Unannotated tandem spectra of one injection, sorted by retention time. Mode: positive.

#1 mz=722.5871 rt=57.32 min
484.507: 0.010; 483.348: 0.015; 186.056: 0.144; 185.034: 0.311; 184.025: 1.000

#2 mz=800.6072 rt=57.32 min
782.567: 0.041; 757.500: 0.373; 756.553: 0.175; 677.533: 0.036; 676.554: 0.028; 659.573: 0.120; 658.595: 0.042; 186.015: 0.041; 185.003: 0.046; 184.024: 1.000

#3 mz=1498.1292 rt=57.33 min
791.733: 0.394; 780.641: 0.494; 777.711: 0.853; 776.574: 0.871; 775.594: 0.434; 763.600: 0.508; 736.655: 0.401; 723.701: 0.375; 722.657: 0.855; 721.602: 1.000

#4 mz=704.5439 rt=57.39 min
686.560: 0.322; 392.275: 0.077; 391.243: 0.127; 390.258: 0.076; 366.219: 0.588; 365.240: 1.000; 364.234: 0.674; 341.271: 0.188; 340.272: 0.251; 339.287: 0.166

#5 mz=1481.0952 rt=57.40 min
1422.143: 0.134; 775.512: 0.146; 774.602: 0.121; 762.613: 0.172; 761.597: 0.584; 760.589: 0.878; 745.655: 0.110; 735.631: 0.113; 721.595: 0.912; 720.610: 1.000

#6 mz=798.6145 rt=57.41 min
780.782: 0.113; 756.525: 0.071; 755.581: 0.325; 739.604: 0.031; 675.551: 0.032; 658.663: 0.022; 657.580: 0.220; 186.037: 0.070; 185.045: 0.246; 183.974: 1.000

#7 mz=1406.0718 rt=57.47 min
926.777: 0.256; 925.823: 0.208; 704.631: 0.499; 703.534: 1.000; 702.489: 0.575; 562.554: 0.121; 561.490: 0.083; 365.276: 0.189; 364.209: 0.351; 339.233: 0.114

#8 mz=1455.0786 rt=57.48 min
919.663: 0.294; 752.786: 0.241; 737.611: 0.190; 736.636: 0.735; 735.600: 0.546; 734.684: 0.362; 724.780: 0.184; 723.780: 0.711; 722.561: 1.000; 721.725: 0.676

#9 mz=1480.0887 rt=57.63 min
943.804: 0.374; 818.779: 0.103; 807.846: 0.136; 762.852: 0.120; 760.668: 1.000; 746.563: 0.467; 745.624: 0.142; 734.696: 0.309; 720.632: 0.947; 718.657: 0.224

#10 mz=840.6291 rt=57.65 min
822.492: 0.043; 781.561: 0.013; 655.532: 0.234; 186.005: 0.111; 184.980: 0.283; 183.990: 1.000

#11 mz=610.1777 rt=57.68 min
418.992: 0.095; 415.034: 0.093; 400.982: 0.112; 355.068: 1.000; 299.060: 0.262; 285.008: 0.417; 281.049: 0.130; 239.093: 0.190; 221.083: 0.278; 149.044: 0.192

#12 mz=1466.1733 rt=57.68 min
1407.141: 0.069; 929.727: 0.074; 903.816: 0.071; 760.629: 0.156; 747.572: 0.051; 746.637: 0.967; 746.009: 0.139; 734.627: 0.171; 721.562: 0.086; 720.599: 1.000

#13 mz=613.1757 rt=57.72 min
596.068: 0.091; 580.132: 0.152; 374.111: 0.067; 372.095: 0.052; 358.058: 1.000; 357.054: 0.990; 356.045: 0.793; 355.049: 0.367; 283.080: 0.056; 221.165: 0.053

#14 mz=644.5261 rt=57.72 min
644.529: 0.180; 626.518: 1.000; 570.519: 0.108; 560.533: 0.056; 552.519: 0.187; 546.503: 0.074; 534.563: 0.052; 532.570: 0.063; 518.458: 0.043; 313.206: 0.042

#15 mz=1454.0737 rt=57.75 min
1395.142: 0.073; 917.683: 0.115; 903.758: 0.042; 748.661: 0.132; 735.579: 0.053; 734.551: 0.969; 733.693: 0.032; 721.473: 0.030; 720.573: 1.000; 719.708: 0.041

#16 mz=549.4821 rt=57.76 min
549.480: 1.000; 321.220: 0.106; 313.283: 0.056; 285.213: 0.172; 265.195: 0.568; 247.220: 0.124; 239.192: 0.067; 237.203: 0.105; 211.169: 0.257; 135.075: 0.058

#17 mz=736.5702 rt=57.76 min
719.612: 0.016; 677.736: 0.012; 553.666: 0.011; 498.349: 0.016; 296.293: 0.021; 295.299: 0.041; 294.283: 0.033; 186.022: 0.143; 184.987: 0.310; 184.011: 1.000

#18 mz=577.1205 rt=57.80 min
560.367: 0.087; 558.688: 0.144; 489.069: 0.285; 415.046: 0.670; 355.017: 1.000; 281.089: 0.336; 265.332: 0.210; 247.242: 0.091; 239.196: 0.086; 221.084: 0.607

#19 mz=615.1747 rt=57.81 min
360.063: 0.471; 359.063: 0.593; 358.066: 1.000; 357.065: 0.621; 356.068: 0.287; 301.057: 0.245; 288.004: 0.353; 287.005: 0.464; 223.079: 0.254; 149.044: 0.252

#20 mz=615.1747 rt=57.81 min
598.040: 0.097; 582.086: 0.138; 374.151: 0.054; 360.020: 0.486; 359.030: 0.628; 358.016: 1.000; 357.057: 0.660; 356.069: 0.272; 355.066: 0.092; 283.020: 0.064

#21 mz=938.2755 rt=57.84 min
862.667: 0.047; 359.027: 0.128; 355.070: 0.119; 299.060: 0.077; 288.132: 0.180; 285.008: 0.125; 237.079: 0.172; 184.072: 1.000; 124.999: 0.095; 112.020: 0.046

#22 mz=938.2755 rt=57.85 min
903.302: 0.227; 889.165: 0.564; 503.138: 0.136; 445.212: 0.133; 429.065: 1.000; 371.142: 0.139; 355.055: 0.513; 340.987: 0.147; 281.063: 0.111; 267.027: 0.092

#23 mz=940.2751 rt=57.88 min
905.234: 0.354; 891.227: 1.000; 890.542: 0.313; 431.035: 0.758; 430.034: 0.468; 429.068: 0.701; 357.066: 0.327; 356.088: 0.247; 355.020: 0.530; 340.998: 0.212

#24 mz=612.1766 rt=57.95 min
357.065: 1.000; 356.068: 0.351; 355.068: 0.529; 301.057: 0.194; 299.060: 0.202; 287.004: 0.317; 285.007: 0.379; 239.093: 0.206; 221.083: 0.324; 149.044: 0.219

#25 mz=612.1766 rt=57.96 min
595.157: 0.048; 579.107: 0.091; 373.162: 0.039; 372.179: 0.021; 357.049: 1.000; 356.055: 0.329; 355.059: 0.593; 283.100: 0.054; 281.063: 0.032; 221.040: 0.038

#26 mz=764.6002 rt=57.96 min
186.076: 0.101; 185.076: 0.246; 184.072: 1.000; 124.999: 0.035

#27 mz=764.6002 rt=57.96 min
584.652: 0.012; 186.004: 0.115; 184.981: 0.282; 183.996: 1.000

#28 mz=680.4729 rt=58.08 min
664.683: 0.094; 663.577: 1.000; 662.502: 0.162; 624.451: 0.167; 620.854: 0.183; 583.520: 0.101; 539.544: 0.163; 525.233: 0.067; 401.377: 0.073; 184.075: 0.212

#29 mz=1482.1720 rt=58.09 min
946.619: 0.095; 945.640: 0.100; 777.614: 0.119; 776.608: 0.096; 763.603: 0.574; 762.589: 0.619; 735.645: 0.096; 734.623: 0.098; 721.612: 0.948; 720.617: 1.000

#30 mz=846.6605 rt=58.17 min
828.706: 0.048; 803.467: 0.043; 788.732: 0.333; 787.658: 0.128; 786.642: 0.049; 706.565: 0.030; 705.603: 1.000; 687.833: 0.057; 661.673: 0.138; 184.083: 0.151

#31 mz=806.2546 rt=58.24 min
788.593: 0.013; 706.806: 0.014; 239.074: 0.089; 238.078: 0.088; 237.077: 0.374; 223.063: 0.013; 185.075: 0.114; 184.072: 1.000; 124.999: 0.061; 104.107: 0.015

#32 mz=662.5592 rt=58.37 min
645.537: 1.000; 644.815: 0.069; 627.547: 0.141; 389.266: 0.068; 388.279: 0.083; 387.333: 0.027; 340.371: 0.032; 315.241: 0.070; 314.246: 0.135; 313.217: 0.092

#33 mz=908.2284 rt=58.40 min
429.086: 0.112; 359.026: 0.420; 355.067: 1.000; 341.015: 0.184; 299.059: 0.404; 285.008: 0.461; 281.048: 0.153; 225.041: 0.122; 223.062: 0.130; 149.044: 0.114

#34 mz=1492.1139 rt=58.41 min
973.859: 0.220; 971.610: 0.110; 917.790: 0.162; 891.766: 0.103; 788.688: 0.167; 747.670: 0.588; 746.601: 1.000; 734.645: 0.162; 606.620: 0.945; 605.641: 0.664

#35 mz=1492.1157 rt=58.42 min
971.614: 0.064; 802.688: 0.084; 788.660: 0.160; 786.730: 0.084; 772.679: 0.075; 746.716: 1.000; 746.102: 0.075; 718.628: 0.053; 704.686: 0.055; 605.603: 0.932

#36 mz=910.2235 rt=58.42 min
360.025: 0.219; 359.025: 0.441; 357.065: 0.481; 356.069: 0.397; 355.067: 1.000; 341.014: 0.192; 299.058: 0.354; 285.008: 0.507; 223.062: 0.189; 184.072: 0.223

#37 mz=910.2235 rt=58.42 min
447.197: 0.814; 446.165: 0.547; 445.082: 0.849; 431.086: 0.533; 373.075: 0.644; 372.142: 0.511; 371.107: 1.000; 357.115: 0.619; 355.055: 0.855; 281.003: 0.647

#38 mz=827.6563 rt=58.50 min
810.370: 0.022; 809.665: 0.293; 768.574: 0.349; 767.601: 0.016; 658.637: 0.012; 644.712: 0.042; 465.356: 0.040; 463.440: 0.039; 184.037: 1.000

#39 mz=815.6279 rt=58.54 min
797.739: 0.044; 772.438: 0.019; 675.489: 0.022; 674.612: 0.854; 673.683: 0.058; 630.710: 0.023; 550.552: 0.018; 186.045: 0.091; 185.012: 0.170; 184.029: 1.000

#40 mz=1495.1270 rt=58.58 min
972.658: 0.149; 802.705: 0.188; 789.674: 0.958; 788.624: 0.968; 763.748: 0.142; 748.635: 0.152; 707.538: 0.580; 706.605: 1.000; 607.662: 0.260; 606.629: 0.301

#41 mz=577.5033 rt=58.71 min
559.630: 0.989; 321.219: 0.961; 320.239: 1.000; 319.217: 0.398; 315.339: 0.453; 314.292: 0.591; 313.289: 0.392; 265.274: 0.345; 264.206: 0.604; 263.174: 0.378

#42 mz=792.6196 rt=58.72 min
651.549: 0.311; 630.626: 0.316; 629.627: 0.259; 612.600: 1.000; 611.603: 0.766; 265.185: 0.297; 264.198: 0.373; 186.004: 0.341; 185.014: 0.372; 183.999: 0.871

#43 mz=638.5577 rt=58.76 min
621.539: 1.000; 620.522: 0.044; 603.553: 0.968; 602.679: 0.020; 601.612: 0.025; 341.273: 0.114; 340.263: 0.171; 339.270: 0.198; 338.273: 0.134; 337.270: 0.072

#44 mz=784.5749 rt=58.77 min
766.511: 0.013; 741.436: 0.057; 726.362: 0.028; 725.482: 1.000; 643.549: 0.420; 629.464: 0.012; 601.509: 0.160; 579.569: 0.016; 185.052: 0.013; 183.986: 0.244

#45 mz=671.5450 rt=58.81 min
653.543: 1.000; 389.259: 0.268; 388.285: 0.327; 387.362: 0.161; 341.299: 0.232; 340.291: 0.379; 339.259: 0.226; 315.253: 0.162; 314.216: 0.250; 313.212: 0.161

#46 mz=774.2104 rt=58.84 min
650.592: 0.298; 633.587: 0.468; 632.598: 0.360; 605.522: 0.106; 459.178: 0.101; 371.133: 0.235; 355.028: 0.199; 311.091: 0.142; 237.028: 1.000; 184.014: 0.368

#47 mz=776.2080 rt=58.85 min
651.604: 0.237; 392.250: 0.268; 385.151: 0.125; 373.039: 0.150; 371.039: 0.133; 311.019: 0.148; 238.976: 0.374; 237.996: 0.343; 237.009: 1.000; 184.109: 0.190

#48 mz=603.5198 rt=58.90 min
585.532: 0.456; 547.504: 1.000; 546.598: 0.573; 529.502: 0.850; 528.497: 0.426; 511.490: 0.337; 510.494: 0.207; 320.241: 0.261; 265.221: 0.220; 264.185: 0.213

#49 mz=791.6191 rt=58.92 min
263.254: 0.031; 262.251: 0.048; 187.080: 0.025; 186.076: 0.228; 185.075: 0.315; 184.072: 1.000; 124.999: 0.040; 98.983: 0.010

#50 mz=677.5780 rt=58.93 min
660.536: 1.000; 659.575: 0.095; 642.571: 0.081; 600.578: 0.202; 490.504: 0.139; 380.254: 0.232; 379.327: 0.192; 365.295: 0.123; 364.351: 0.090; 184.005: 0.218

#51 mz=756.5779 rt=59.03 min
697.471: 0.275; 615.565: 0.295; 573.480: 0.423; 551.498: 0.205; 393.324: 0.188; 392.321: 0.230; 365.292: 0.198; 364.290: 0.324; 184.072: 1.000; 146.981: 0.459

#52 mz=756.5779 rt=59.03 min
738.584: 0.122; 697.482: 0.212; 615.557: 1.000; 394.261: 0.132; 393.278: 0.259; 392.303: 0.199; 391.310: 0.040; 366.242: 0.090; 365.236: 0.231; 364.253: 0.203

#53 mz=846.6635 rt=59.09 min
828.637: 0.021; 803.658: 0.087; 788.632: 0.429; 787.792: 0.029; 706.653: 0.052; 705.559: 1.000; 703.785: 0.030; 661.605: 0.348; 659.605: 0.026; 184.081: 0.082

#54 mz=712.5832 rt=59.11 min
696.181: 0.034; 695.533: 1.000; 677.537: 0.109; 571.397: 0.011; 415.312: 0.107; 341.289: 0.020; 339.244: 0.027; 337.224: 0.089

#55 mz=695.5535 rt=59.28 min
678.593: 0.098; 677.579: 1.000; 621.522: 0.122; 603.548: 0.203; 387.254: 0.175; 385.210: 0.088; 367.317: 0.137; 365.279: 0.245; 313.246: 0.156; 311.225: 0.061

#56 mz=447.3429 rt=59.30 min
431.147: 0.078; 429.481: 0.032; 307.164: 0.288; 289.080: 1.000; 167.050: 0.012; 148.995: 0.068; 141.058: 0.741; 85.090: 0.172

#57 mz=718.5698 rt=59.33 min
700.483: 0.016; 658.521: 0.014; 578.419: 0.010; 577.521: 0.434; 480.353: 0.015; 478.288: 0.090; 380.253: 0.011; 183.990: 1.000

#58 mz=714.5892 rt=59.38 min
697.580: 1.000; 696.584: 0.045; 679.622: 0.103; 607.167: 0.056; 533.144: 0.029; 459.193: 0.025; 388.299: 0.038; 366.290: 0.034; 311.090: 0.044; 237.038: 0.192

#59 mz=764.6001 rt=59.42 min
764.600: 0.026; 186.076: 0.103; 185.076: 0.250; 184.072: 1.000; 124.999: 0.020

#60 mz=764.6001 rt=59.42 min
746.673: 0.012; 623.520: 0.075; 525.451: 0.016; 186.020: 0.109; 185.022: 0.246; 184.036: 1.000

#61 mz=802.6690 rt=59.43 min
784.584: 0.044; 760.499: 0.104; 759.487: 0.811; 679.558: 0.079; 661.532: 0.139; 640.620: 1.000; 537.276: 0.047; 519.295: 0.025; 386.165: 0.082; 183.956: 0.057

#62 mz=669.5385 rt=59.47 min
652.555: 0.078; 651.545: 1.000; 429.046: 0.927; 413.297: 0.533; 355.017: 0.201; 340.918: 0.201; 339.262: 0.699; 321.189: 0.212; 313.253: 0.817; 311.282: 0.073

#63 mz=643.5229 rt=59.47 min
643.521: 0.957; 341.303: 0.423; 313.250: 1.000; 295.240: 0.475; 285.219: 0.777; 271.240: 0.246; 267.209: 0.420; 201.162: 0.384; 187.147: 0.255; 95.085: 0.252

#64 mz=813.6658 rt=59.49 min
795.634: 0.208; 754.572: 0.058; 651.729: 0.015; 628.587: 0.023; 186.025: 0.067; 184.978: 0.181; 183.969: 1.000

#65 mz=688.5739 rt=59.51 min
671.542: 1.000; 670.468: 0.045; 653.521: 0.140; 415.273: 0.075; 414.272: 0.093; 341.274: 0.049; 340.202: 0.068; 315.190: 0.089; 314.224: 0.168; 313.224: 0.124

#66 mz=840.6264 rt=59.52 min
782.596: 0.034; 781.479: 0.036; 699.583: 0.025; 656.678: 0.032; 655.599: 1.000; 654.658: 0.017; 525.493: 0.017; 186.161: 0.041; 185.057: 0.149; 184.006: 0.555

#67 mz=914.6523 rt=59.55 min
896.684: 0.252; 865.718: 0.285; 855.614: 0.572; 854.690: 0.526; 729.595: 0.150; 604.457: 0.341; 586.450: 0.229; 585.503: 0.225; 550.273: 0.150; 183.960: 1.000

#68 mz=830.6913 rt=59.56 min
813.671: 0.119; 801.909: 0.014; 772.457: 0.101; 690.494: 0.013; 669.729: 0.082; 668.720: 0.016; 667.807: 0.026; 418.328: 0.011; 184.853: 0.028; 184.037: 1.000

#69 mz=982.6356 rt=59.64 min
964.627: 0.475; 922.698: 0.339; 865.711: 0.331; 826.592: 0.328; 788.706: 1.000; 638.270: 0.312; 622.180: 0.258; 522.169: 0.313; 433.335: 0.397; 265.290: 0.261

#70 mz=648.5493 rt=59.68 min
632.398: 0.026; 631.534: 1.000; 630.629: 0.681; 613.520: 0.174; 361.255: 0.161; 327.248: 0.878; 287.172: 0.159; 284.347: 0.015; 269.186: 0.063; 203.105: 0.016

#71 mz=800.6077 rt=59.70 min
782.660: 0.154; 757.595: 0.092; 741.580: 0.059; 676.739: 0.044; 659.635: 0.937; 658.645: 0.113; 657.634: 0.095; 631.657: 0.060; 184.985: 0.129; 184.024: 1.000

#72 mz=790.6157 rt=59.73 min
649.523: 0.017; 605.650: 0.022; 526.457: 0.010; 525.466: 0.011; 185.979: 0.102; 185.014: 0.241; 184.022: 1.000

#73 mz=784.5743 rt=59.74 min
784.576: 0.049; 725.500: 0.065; 601.512: 0.117; 579.530: 0.069; 185.075: 0.025; 184.072: 1.000; 146.981: 0.156; 124.999: 0.018

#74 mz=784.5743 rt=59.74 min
766.526: 0.023; 726.357: 0.024; 725.527: 1.000; 724.739: 0.142; 643.614: 0.340; 642.639: 0.044; 604.650: 0.029; 603.625: 0.030; 601.515: 0.146; 184.028: 0.359

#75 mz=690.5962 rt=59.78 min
673.661: 0.580; 672.554: 0.280; 645.672: 0.228; 549.475: 0.410; 409.258: 0.504; 353.192: 0.852; 341.228: 0.172; 340.252: 0.166; 339.313: 0.142; 183.995: 1.000

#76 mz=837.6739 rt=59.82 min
819.672: 0.164; 779.520: 0.016; 778.587: 1.000; 777.589: 0.087; 696.664: 0.021; 654.584: 0.149; 653.675: 0.026; 652.690: 0.112; 184.921: 0.021; 184.020: 0.697

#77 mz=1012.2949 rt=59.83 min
977.300: 0.420; 963.289: 1.000; 962.593: 0.199; 503.144: 0.782; 445.148: 0.193; 429.025: 0.977; 371.075: 0.229; 355.083: 0.511; 341.037: 0.271; 281.001: 0.525

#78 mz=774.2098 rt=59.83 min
756.637: 0.051; 755.672: 0.078; 650.600: 0.148; 633.594: 0.151; 632.616: 0.290; 605.698: 0.087; 496.337: 0.290; 237.065: 0.188; 184.886: 0.090; 184.033: 1.000

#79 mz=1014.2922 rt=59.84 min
979.378: 0.432; 965.305: 1.000; 964.668: 0.242; 505.134: 0.374; 504.111: 0.277; 503.172: 0.421; 431.094: 0.175; 430.082: 0.182; 429.043: 0.348; 281.063: 0.251

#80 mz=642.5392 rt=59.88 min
642.547: 0.629; 625.523: 0.584; 624.512: 0.201; 415.048: 0.102; 385.296: 1.000; 341.042: 0.116; 281.100: 0.099; 267.124: 0.141; 240.193: 0.319; 221.071: 0.104

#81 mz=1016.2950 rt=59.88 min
981.257: 0.398; 967.059: 1.000; 624.484: 0.135; 623.612: 0.133; 505.077: 0.254; 432.089: 0.237; 431.088: 0.285; 430.083: 0.184; 357.100: 0.170; 282.991: 0.129

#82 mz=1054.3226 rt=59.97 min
1037.668: 0.442; 872.634: 0.139; 841.805: 0.109; 814.883: 0.266; 645.655: 0.340; 599.921: 0.145; 549.518: 0.111; 505.318: 0.605; 433.312: 1.000; 335.349: 0.103

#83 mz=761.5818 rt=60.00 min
743.763: 0.017; 620.581: 0.156; 619.504: 0.011; 185.008: 0.124; 184.016: 1.000

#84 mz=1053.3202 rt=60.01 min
1036.033: 1.000; 1034.750: 0.648; 1028.491: 0.534; 994.736: 0.443; 993.057: 0.764; 949.705: 0.550; 921.657: 0.618; 869.908: 0.534; 746.638: 0.601; 745.707: 0.781

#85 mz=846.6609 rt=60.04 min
828.645: 0.481; 812.849: 0.042; 803.522: 0.457; 790.121: 0.051; 788.701: 0.503; 787.486: 0.357; 705.617: 0.679; 661.605: 1.000; 660.639: 0.042; 183.978: 0.514

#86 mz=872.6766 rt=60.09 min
854.722: 0.030; 829.563: 0.042; 814.609: 0.235; 813.590: 0.055; 812.644: 0.034; 731.694: 0.319; 687.625: 1.000; 686.756: 0.038; 685.730: 0.048; 183.969: 0.127

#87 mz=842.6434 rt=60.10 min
842.636: 0.036; 824.685: 0.033; 799.468: 0.030; 783.631: 0.068; 719.606: 0.019; 658.642: 0.018; 657.597: 0.191; 186.010: 0.077; 185.018: 0.246; 184.029: 1.000

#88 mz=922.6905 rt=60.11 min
905.611: 0.116; 904.663: 0.155; 887.523: 0.049; 864.735: 0.359; 863.691: 0.105; 862.715: 0.115; 824.781: 0.046; 781.781: 0.113; 737.646: 1.000; 736.614: 0.047

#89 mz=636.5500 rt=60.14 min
619.481: 0.950; 601.502: 0.365; 363.266: 0.116; 341.249: 0.219; 339.320: 0.042; 335.225: 0.032; 313.870: 0.056; 313.210: 1.000; 289.210: 0.087; 261.191: 0.050

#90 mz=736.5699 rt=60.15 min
718.507: 0.010; 612.683: 0.094; 595.618: 0.010; 497.559: 0.011; 294.306: 0.011; 185.980: 0.112; 185.012: 0.309; 184.040: 1.000

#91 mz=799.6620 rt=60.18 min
781.661: 0.204; 659.271: 0.038; 658.598: 0.711; 657.570: 0.057; 184.811: 0.041; 184.026: 1.000

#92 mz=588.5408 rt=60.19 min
571.523: 0.248; 570.569: 1.000; 558.653: 0.126; 553.589: 0.516; 315.321: 0.166; 314.252: 0.295; 313.217: 0.179; 280.331: 0.030; 263.270: 0.027; 262.176: 0.693

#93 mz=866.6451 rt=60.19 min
848.611: 0.031; 807.560: 0.050; 806.675: 0.017; 784.691: 0.019; 725.674: 0.021; 681.598: 0.384; 262.204: 0.024; 185.993: 0.068; 185.057: 0.257; 184.009: 1.000

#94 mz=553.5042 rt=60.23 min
553.502: 1.000; 241.204: 0.142; 240.164: 0.454; 239.201: 0.387; 222.190: 0.049; 221.192: 0.037; 137.055: 0.052; 125.071: 0.031; 124.054: 0.035; 123.059: 0.062

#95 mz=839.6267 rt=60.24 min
821.737: 0.044; 781.530: 0.029; 780.592: 0.090; 656.667: 0.016; 654.576: 0.130; 653.563: 0.012; 553.471: 0.012; 186.102: 0.015; 184.993: 0.174; 184.026: 1.000

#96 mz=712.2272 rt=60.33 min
695.601: 0.307; 677.614: 0.063; 593.197: 0.163; 551.538: 0.039; 439.426: 0.053; 429.064: 0.133; 426.763: 0.152; 365.298: 0.312; 294.286: 1.000; 266.257: 0.645

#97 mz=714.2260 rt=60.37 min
697.452: 0.451; 696.330: 0.534; 655.513: 0.232; 431.306: 0.174; 367.327: 0.135; 325.031: 0.254; 295.266: 1.000; 294.294: 0.831; 283.102: 0.159; 267.277: 0.350

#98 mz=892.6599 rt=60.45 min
833.663: 0.021; 810.741: 0.046; 707.589: 0.311; 606.495: 0.021; 527.401: 0.018; 288.098: 0.090; 262.061: 0.016; 186.085: 0.060; 185.051: 0.227; 184.018: 1.000

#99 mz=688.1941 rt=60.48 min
433.083: 0.381; 432.084: 0.299; 431.084: 0.534; 363.021: 0.327; 362.023: 0.375; 361.023: 1.000; 360.026: 0.301; 359.030: 0.353; 357.065: 0.586; 343.012: 0.470

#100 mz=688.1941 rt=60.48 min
671.550: 1.000; 653.605: 0.153; 433.092: 0.647; 432.093: 0.406; 431.070: 0.714; 430.075: 0.223; 357.070: 0.147; 343.135: 0.209; 342.255: 0.294; 341.243: 0.210

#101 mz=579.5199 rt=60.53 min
323.385: 0.241; 315.264: 0.252; 314.250: 0.405; 313.316: 0.229; 267.196: 0.570; 266.226: 1.000; 265.207: 0.694; 248.188: 0.265; 240.230: 0.570; 239.209: 0.362

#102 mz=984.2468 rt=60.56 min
447.108: 0.849; 445.160: 0.521; 429.078: 0.649; 373.103: 0.634; 371.162: 0.750; 357.086: 0.421; 356.151: 0.627; 355.046: 1.000; 341.099: 0.456; 281.107: 0.596

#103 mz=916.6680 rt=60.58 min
898.865: 0.121; 857.653: 0.117; 856.621: 0.247; 733.673: 0.107; 731.687: 0.665; 630.508: 0.134; 604.513: 0.412; 602.290: 0.189; 552.362: 0.232; 183.982: 1.000

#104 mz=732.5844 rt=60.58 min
714.561: 0.188; 591.528: 1.000; 394.252: 0.301; 393.238: 0.515; 392.264: 0.310; 365.211: 0.104; 341.229: 0.065; 340.239: 0.117; 339.349: 0.079; 183.974: 0.445

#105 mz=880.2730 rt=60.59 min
313.093: 0.019; 312.097: 0.021; 311.095: 0.056; 239.074: 0.247; 238.078: 0.297; 237.077: 1.000; 223.062: 0.034; 184.072: 0.069; 181.070: 0.018; 163.059: 0.047

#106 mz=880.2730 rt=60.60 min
831.244: 1.000; 830.613: 0.160; 609.238: 0.030; 608.149: 0.022; 535.216: 0.016; 311.164: 0.021; 239.023: 0.034; 237.999: 0.054; 237.013: 0.125; 207.063: 0.017

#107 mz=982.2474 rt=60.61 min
520.188: 0.342; 446.188: 0.708; 445.158: 0.901; 429.078: 0.528; 371.032: 0.962; 356.085: 0.614; 355.035: 1.000; 341.014: 0.483; 282.079: 0.396; 281.074: 0.534

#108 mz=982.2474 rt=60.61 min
519.055: 0.113; 503.099: 0.144; 445.055: 1.000; 429.003: 0.586; 371.008: 0.637; 355.019: 0.752; 340.920: 0.586; 324.998: 0.126; 280.963: 0.546; 266.954: 0.326

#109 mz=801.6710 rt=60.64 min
783.762: 0.175; 742.656: 0.021; 660.707: 0.025; 659.724: 0.011; 186.038: 0.039; 185.053: 0.171; 184.033: 1.000

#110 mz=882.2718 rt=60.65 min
313.094: 0.031; 311.094: 0.045; 241.071: 0.049; 240.075: 0.102; 239.074: 0.545; 238.078: 0.378; 237.078: 1.000; 223.062: 0.038; 184.072: 0.135; 163.060: 0.034

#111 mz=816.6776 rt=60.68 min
186.076: 0.117; 185.075: 0.231; 184.072: 1.000; 124.999: 0.039

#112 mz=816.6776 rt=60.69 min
798.751: 0.123; 797.907: 0.032; 187.042: 0.012; 185.973: 0.138; 184.979: 0.268; 183.998: 1.000

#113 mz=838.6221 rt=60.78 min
820.721: 0.037; 819.244: 0.016; 779.595: 1.000; 778.669: 0.170; 777.693: 0.016; 697.609: 0.042; 695.706: 0.017; 655.589: 0.048; 653.614: 0.097; 184.016: 0.943

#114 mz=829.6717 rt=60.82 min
811.636: 0.284; 786.483: 0.038; 770.645: 0.202; 705.702: 0.024; 646.597: 0.015; 607.219: 0.032; 465.375: 0.130; 447.338: 0.015; 184.883: 0.050; 183.963: 1.000

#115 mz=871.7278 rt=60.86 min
853.655: 0.114; 829.539: 0.082; 813.641: 0.268; 812.591: 0.398; 689.561: 0.084; 688.554: 0.113; 687.232: 0.080; 686.590: 1.000; 685.820: 0.122; 183.964: 0.167

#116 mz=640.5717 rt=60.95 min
623.563: 1.000; 622.664: 0.129; 605.565: 0.861; 604.534: 0.041; 367.401: 0.027; 366.420: 0.034; 341.258: 0.571; 340.263: 0.814; 339.274: 0.351; 314.206: 0.046

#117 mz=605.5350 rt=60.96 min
605.529: 1.000; 587.519: 0.736; 531.487: 0.184; 341.208: 0.121; 340.267: 0.156; 288.182: 0.159; 267.197: 0.187; 266.200: 0.418; 265.163: 0.497; 264.193: 0.149

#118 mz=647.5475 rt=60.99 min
629.549: 1.000; 363.228: 0.174; 362.239: 0.217; 343.260: 0.448; 342.278: 0.678; 341.293: 0.312; 289.178: 0.445; 288.194: 0.917; 287.187: 0.673; 270.195: 0.219

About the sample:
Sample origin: Mus musculus
Preparation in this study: Modified Folch chloroform-methanol-water extraction; lipid layer in methanol; nanoUPLC HSS T3 column, 90 min gradient; Velos Orbitrap, HCD and CID, positive mode.
Material: lung
Method: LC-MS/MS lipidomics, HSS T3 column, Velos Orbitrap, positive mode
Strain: C57BL/6J
Dataset: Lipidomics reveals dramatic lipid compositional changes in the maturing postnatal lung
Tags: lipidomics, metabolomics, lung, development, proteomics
